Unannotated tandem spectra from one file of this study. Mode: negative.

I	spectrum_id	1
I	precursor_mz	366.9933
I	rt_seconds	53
139.001  13;
182.991  100;
183.993  6;
282.917  4;
366.993  38
END

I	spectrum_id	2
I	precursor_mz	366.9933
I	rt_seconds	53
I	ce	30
83.011  18;
95.011  79;
96.857  15;
96.864  13;
111.006  36;
139.001  77;
182.991  100
END

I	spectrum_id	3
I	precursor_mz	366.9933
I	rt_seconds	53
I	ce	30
95.011  63;
111.006  30;
139.001  83;
182.991  100
END

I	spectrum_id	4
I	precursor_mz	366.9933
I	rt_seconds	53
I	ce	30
83.011  19;
95.011  78;
96.862  25;
111.006  55;
139.001  76;
182.990  100
END

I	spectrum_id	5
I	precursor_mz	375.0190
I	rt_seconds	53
139.001  13;
182.991  100;
183.993  6;
375.019  3
END

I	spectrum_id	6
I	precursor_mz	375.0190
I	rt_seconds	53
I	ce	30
95.011  69;
96.860  70;
111.006  38;
139.001  56;
182.990  100
END

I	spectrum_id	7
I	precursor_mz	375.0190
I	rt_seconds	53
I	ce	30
96.863  62;
182.991  100
END

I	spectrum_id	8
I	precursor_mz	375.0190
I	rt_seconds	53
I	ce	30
182.991  100
END

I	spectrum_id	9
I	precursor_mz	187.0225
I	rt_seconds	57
141.017  4;
145.011  1;
187.023  100
END

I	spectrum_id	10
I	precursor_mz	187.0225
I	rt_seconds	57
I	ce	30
81.032  14;
99.042  46;
115.038  16;
125.022  16;
142.895  18;
143.032  25;
158.890  16;
159.027  32;
187.022  100
END

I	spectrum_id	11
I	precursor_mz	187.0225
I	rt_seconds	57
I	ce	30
99.042  52;
142.896  37;
143.031  29;
158.890  40;
187.022  100
END

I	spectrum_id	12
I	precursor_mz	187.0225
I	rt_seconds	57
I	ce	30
99.043  57;
159.027  38;
187.022  100
END
